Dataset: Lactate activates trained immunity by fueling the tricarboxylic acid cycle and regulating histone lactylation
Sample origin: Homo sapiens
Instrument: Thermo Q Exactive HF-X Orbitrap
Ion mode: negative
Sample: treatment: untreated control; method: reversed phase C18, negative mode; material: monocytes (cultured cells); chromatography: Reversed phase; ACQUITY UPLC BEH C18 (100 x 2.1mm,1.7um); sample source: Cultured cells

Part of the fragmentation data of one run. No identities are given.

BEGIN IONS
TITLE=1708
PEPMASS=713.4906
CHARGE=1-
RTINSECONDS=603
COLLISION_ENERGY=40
78.959 7
279.233 41
283.265 13
303.233 52
303.805 19
373.225 15
391.235 100
409.246 72
441.001 5
448.070 5
END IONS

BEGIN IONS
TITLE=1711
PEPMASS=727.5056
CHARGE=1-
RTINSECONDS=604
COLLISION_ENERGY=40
78.959 10
125.002 5
279.234 9
280.238 4
281.249 100
303.234 14
303.805 7
391.234 9
405.250 3
423.262 9
END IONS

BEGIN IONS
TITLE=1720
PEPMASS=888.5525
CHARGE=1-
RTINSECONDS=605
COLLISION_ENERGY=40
78.959 20
140.012 5
152.996 5
196.038 9
281.249 100
283.265 7
303.797 14
447.167 4
478.295 86
478.334 5
END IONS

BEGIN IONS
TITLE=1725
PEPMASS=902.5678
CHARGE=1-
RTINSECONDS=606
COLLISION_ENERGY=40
78.959 45
152.024 18
196.038 27
281.249 100
283.266 21
301.885 19
303.794 59
478.294 77
524.833 20
737.710 22
END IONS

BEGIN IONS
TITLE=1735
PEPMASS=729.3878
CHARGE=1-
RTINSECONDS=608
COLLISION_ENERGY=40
78.959 100
115.041 100
241.013 39
281.250 91
282.252 70
303.807 84
324.844 32
688.501 34
697.362 61
729.385 41
END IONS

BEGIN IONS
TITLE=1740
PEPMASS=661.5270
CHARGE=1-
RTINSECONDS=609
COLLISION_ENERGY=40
59.014 2
285.259 5
329.249 100
330.253 1
END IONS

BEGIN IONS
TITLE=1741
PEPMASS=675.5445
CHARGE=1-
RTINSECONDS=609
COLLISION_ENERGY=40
59.014 3
82.893 2
87.093 2
285.260 4
303.805 9
329.249 100
330.252 3
334.215 2
455.063 2
480.311 3
END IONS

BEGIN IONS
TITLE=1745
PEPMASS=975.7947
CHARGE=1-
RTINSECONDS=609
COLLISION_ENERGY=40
152.996 5
196.141 4
303.809 15
329.249 81
345.730 5
391.238 5
543.850 6
627.523 53
645.534 100
741.846 6
END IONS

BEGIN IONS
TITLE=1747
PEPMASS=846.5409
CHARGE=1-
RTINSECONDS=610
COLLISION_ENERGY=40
78.959 66
112.986 17
122.002 3
140.012 22
152.996 4
196.039 27
239.239 24
303.802 9
436.284 100
737.710 5
END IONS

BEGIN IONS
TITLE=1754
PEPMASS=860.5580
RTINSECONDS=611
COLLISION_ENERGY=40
78.959 71
140.013 15
196.039 26
239.238 16
284.925 8
303.800 37
322.065 8
334.097 11
436.284 100
619.735 10
END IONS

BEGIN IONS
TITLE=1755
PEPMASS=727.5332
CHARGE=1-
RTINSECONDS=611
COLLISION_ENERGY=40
78.959 10
99.093 3
100.129 3
194.926 3
258.033 4
281.249 100
283.264 5
303.800 15
559.190 3
727.530 7
END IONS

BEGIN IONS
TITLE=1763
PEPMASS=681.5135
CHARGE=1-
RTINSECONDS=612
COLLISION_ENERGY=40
51.062 10
77.904 10
78.959 9
141.930 10
179.967 9
204.017 10
285.259 20
303.793 36
329.250 100
473.113 9
END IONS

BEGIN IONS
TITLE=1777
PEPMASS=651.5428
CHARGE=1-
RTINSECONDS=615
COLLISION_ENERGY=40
72.009 2
78.959 5
86.017 2
120.990 2
125.130 2
283.266 4
303.800 10
305.249 100
305.270 4
462.106 2
END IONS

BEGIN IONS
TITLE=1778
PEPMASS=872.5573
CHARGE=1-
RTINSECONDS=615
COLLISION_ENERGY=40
78.959 69
140.012 20
152.996 8
196.039 20
265.254 12
303.803 16
462.300 100
513.472 4
556.976 4
852.566 5
END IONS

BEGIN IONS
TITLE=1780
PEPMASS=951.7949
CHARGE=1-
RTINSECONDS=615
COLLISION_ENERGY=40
78.959 9
241.763 7
246.731 7
303.806 19
305.249 98
526.308 7
609.512 7
627.525 34
645.536 100
813.114 7
END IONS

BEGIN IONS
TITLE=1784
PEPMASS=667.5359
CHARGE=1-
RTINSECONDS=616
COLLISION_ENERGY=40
255.234 100
256.237 6
303.800 1
667.536 18
END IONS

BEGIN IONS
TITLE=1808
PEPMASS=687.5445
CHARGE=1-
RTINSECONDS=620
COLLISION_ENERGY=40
59.014 2
158.839 2
188.031 2
212.118 2
296.128 2
303.800 10
311.275 14
325.908 2
355.265 100
389.235 2
END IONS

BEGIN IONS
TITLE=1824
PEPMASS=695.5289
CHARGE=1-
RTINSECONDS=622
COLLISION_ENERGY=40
68.997 28
211.167 28
228.163 32
283.265 29
303.794 100
333.891 29
372.178 31
476.879 39
591.487 31
652.200 30
END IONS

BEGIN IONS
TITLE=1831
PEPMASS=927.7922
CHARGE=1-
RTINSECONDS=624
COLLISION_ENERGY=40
225.863 8
281.249 74
303.802 28
386.307 8
549.785 8
567.495 8
600.601 8
627.523 38
645.535 100
911.700 8
END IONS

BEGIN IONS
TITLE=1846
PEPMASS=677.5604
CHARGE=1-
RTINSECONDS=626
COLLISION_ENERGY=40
65.082 9
88.999 10
296.774 10
303.793 34
331.265 100
435.876 12
448.108 14
528.706 19
528.982 14
582.333 11
END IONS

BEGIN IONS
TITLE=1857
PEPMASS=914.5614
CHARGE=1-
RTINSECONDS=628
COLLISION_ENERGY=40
78.959 55
91.129 9
121.061 7
152.996 48
171.997 8
279.233 100
303.801 39
415.225 21
418.979 9
914.559 60
END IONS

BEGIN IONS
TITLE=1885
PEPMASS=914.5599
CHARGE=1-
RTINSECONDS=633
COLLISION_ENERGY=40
78.959 27
152.996 66
225.091 32
279.233 100
303.787 39
303.808 66
415.225 29
631.163 28
871.139 26
914.567 87
END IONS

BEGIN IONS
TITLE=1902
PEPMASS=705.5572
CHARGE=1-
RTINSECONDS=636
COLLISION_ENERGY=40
71.889 15
130.028 15
195.173 18
208.260 15
303.794 52
313.717 15
336.843 17
346.161 17
627.523 32
659.551 100
END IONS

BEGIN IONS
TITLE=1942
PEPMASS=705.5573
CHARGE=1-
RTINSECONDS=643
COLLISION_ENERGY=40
101.107 12
115.100 11
163.929 12
303.791 30
354.170 11
454.217 11
529.303 12
627.524 43
641.542 14
659.552 100
END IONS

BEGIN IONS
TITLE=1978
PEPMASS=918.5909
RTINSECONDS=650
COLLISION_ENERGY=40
78.959 50
96.970 6
112.986 79
152.996 41
283.265 100
303.791 10
303.812 8
327.234 5
419.258 16
918.591 47
END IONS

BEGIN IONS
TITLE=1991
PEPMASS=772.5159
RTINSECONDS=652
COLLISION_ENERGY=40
78.959 37
152.996 24
279.233 74
280.237 100
281.238 8
281.252 49
282.252 22
303.804 20
695.486 7
772.523 85
END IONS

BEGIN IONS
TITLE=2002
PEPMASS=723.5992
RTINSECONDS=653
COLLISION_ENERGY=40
61.988 27
101.875 6
127.062 7
283.265 100
303.788 9
303.806 20
407.444 7
458.095 8
463.128 7
723.597 19
END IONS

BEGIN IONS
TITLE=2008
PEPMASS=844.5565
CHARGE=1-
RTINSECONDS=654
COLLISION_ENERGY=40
63.948 16
78.959 37
152.996 40
158.818 19
283.265 65
303.800 79
327.233 24
419.258 57
584.675 20
844.559 100
END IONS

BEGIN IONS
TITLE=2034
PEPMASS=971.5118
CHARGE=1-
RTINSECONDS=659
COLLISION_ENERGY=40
78.959 80
96.970 8
152.996 100
171.007 3
279.233 4
303.785 4
303.807 9
433.237 16
481.236 16
971.514 14
END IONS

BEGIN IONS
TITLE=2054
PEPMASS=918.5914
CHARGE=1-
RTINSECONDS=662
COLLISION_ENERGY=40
78.959 40
152.996 37
234.948 9
283.264 100
303.800 48
419.257 15
553.905 10
589.961 9
590.354 9
918.592 72
END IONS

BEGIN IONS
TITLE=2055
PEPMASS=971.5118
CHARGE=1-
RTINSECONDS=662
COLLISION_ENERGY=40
78.959 52
110.066 6
152.996 100
186.834 5
218.823 5
303.805 26
433.235 11
481.238 12
496.874 5
971.513 13
END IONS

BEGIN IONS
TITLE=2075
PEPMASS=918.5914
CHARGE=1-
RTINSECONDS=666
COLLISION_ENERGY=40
78.959 38
152.996 42
242.997 7
283.265 100
303.791 20
419.258 19
455.526 8
578.369 7
590.348 12
918.593 66
END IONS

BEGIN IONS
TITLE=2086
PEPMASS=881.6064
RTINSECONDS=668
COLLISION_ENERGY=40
78.959 100
96.970 27
152.996 22
241.012 33
255.233 50
283.264 11
303.806 17
327.234 17
328.237 11
821.584 20
END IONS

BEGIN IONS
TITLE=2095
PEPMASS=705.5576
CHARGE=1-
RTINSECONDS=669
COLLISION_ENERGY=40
72.892 24
81.031 23
197.247 24
228.890 24
280.247 24
303.793 80
398.078 26
421.427 23
627.524 91
659.550 100
END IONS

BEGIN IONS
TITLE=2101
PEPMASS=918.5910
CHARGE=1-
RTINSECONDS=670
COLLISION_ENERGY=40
78.959 55
152.996 44
283.265 100
303.808 17
419.257 23
459.366 10
551.649 11
607.342 11
613.124 10
918.590 60
END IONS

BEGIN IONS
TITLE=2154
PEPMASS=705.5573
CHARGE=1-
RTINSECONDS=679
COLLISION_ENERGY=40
70.912 13
106.141 14
176.928 12
222.997 15
303.788 28
303.809 36
627.523 40
657.524 12
659.551 100
677.203 17
END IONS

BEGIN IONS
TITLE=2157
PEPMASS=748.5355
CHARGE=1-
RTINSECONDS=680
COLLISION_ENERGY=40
78.959 39
258.032 20
303.791 50
303.812 29
329.250 100
460.429 19
534.197 19
693.639 20
737.676 25
748.534 30
END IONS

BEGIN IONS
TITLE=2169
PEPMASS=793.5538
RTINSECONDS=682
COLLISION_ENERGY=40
59.014 14
78.959 53
152.996 28
255.233 86
283.245 29
285.272 16
303.792 23
303.813 13
327.233 100
328.238 23
END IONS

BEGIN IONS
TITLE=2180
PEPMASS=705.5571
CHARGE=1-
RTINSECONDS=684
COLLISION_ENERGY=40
104.965 16
303.797 56
350.670 15
458.021 14
482.672 17
627.523 63
655.529 17
659.551 100
END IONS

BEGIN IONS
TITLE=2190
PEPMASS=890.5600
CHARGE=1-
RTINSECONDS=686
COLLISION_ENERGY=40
78.959 42
152.996 39
187.860 9
255.233 100
303.792 14
303.812 18
391.226 21
446.137 8
737.655 11
890.561 61
END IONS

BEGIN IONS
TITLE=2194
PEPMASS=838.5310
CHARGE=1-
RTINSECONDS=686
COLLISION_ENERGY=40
78.959 57
196.039 25
273.738 20
283.265 54
303.799 82
325.339 20
375.219 24
528.782 20
552.594 21
838.532 100
END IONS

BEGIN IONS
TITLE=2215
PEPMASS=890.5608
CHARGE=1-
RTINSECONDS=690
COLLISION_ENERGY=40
78.959 45
96.970 6
152.996 31
255.233 100
303.790 6
303.810 6
391.227 20
562.318 6
830.544 5
890.561 63
END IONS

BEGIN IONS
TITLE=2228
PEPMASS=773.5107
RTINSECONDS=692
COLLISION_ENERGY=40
78.959 22
96.970 2
152.996 17
171.007 3
279.234 100
280.237 3
281.249 9
283.265 43
307.265 4
328.237 3
END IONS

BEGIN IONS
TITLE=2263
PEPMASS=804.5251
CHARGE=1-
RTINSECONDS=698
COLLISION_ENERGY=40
78.959 77
255.234 42
279.234 68
280.237 64
281.250 27
303.800 79
327.234 25
359.224 32
744.551 57
804.523 100
END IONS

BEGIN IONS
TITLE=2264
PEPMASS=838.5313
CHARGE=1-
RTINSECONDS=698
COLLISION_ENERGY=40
78.959 100
146.131 21
152.996 27
240.070 21
283.265 76
303.799 81
489.098 22
554.034 20
580.259 28
838.534 66
END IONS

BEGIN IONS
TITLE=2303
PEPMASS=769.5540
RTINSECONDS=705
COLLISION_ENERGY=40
78.959 70
255.234 64
281.250 39
283.264 30
284.269 22
285.270 41
303.234 91
303.800 100
304.237 82
305.241 43
END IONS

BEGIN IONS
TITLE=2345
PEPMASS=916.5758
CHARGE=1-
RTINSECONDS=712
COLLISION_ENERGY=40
78.959 41
152.996 38
281.249 100
303.800 48
343.687 10
417.213 12
417.242 22
651.606 11
841.833 13
916.579 50
END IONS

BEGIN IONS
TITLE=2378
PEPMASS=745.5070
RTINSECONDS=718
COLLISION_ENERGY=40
78.959 46
140.012 11
152.996 15
255.233 42
279.233 100
283.243 28
327.234 86
418.273 8
436.284 17
745.507 40
END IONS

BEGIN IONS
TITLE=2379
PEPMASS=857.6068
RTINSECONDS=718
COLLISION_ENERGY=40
78.959 52
283.265 40
284.268 68
285.271 41
303.233 81
303.788 42
303.810 38
304.237 92
305.240 47
797.585 100
END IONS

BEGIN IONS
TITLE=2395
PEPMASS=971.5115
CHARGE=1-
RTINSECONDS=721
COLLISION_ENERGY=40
78.959 100
96.970 8
112.986 17
152.996 18
171.007 45
279.233 25
303.805 27
737.643 10
743.468 11
971.512 26
END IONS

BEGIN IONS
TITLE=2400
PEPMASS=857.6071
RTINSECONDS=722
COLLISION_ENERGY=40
78.959 35
283.264 41
284.268 56
285.272 23
303.233 48
303.801 65
304.237 100
305.240 55
797.586 91
843.073 17
END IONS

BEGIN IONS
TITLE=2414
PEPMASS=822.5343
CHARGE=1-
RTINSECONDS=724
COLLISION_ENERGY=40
78.959 49
105.896 29
140.012 30
283.265 68
303.798 100
306.029 36
359.224 63
456.094 29
737.950 30
822.534 88
END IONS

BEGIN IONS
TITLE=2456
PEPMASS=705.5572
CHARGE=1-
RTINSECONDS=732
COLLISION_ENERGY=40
78.959 19
188.801 11
303.806 41
439.841 11
609.513 14
627.524 39
635.143 14
641.542 29
659.550 100
682.975 12
END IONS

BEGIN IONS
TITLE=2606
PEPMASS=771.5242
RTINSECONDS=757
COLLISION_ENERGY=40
78.959 31
255.234 18
279.234 14
280.238 11
283.244 35
303.800 14
305.249 40
327.234 100
462.299 16
771.521 20
END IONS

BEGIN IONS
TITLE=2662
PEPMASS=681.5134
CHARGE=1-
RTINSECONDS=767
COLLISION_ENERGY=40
187.202 23
294.028 27
303.801 100
428.439 25
488.879 31
543.061 26
641.403 28
END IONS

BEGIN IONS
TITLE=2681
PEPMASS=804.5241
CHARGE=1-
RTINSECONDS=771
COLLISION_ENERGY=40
78.959 100
118.871 28
281.250 61
303.789 61
303.809 74
327.233 44
467.291 35
551.222 33
737.564 67
804.524 62
END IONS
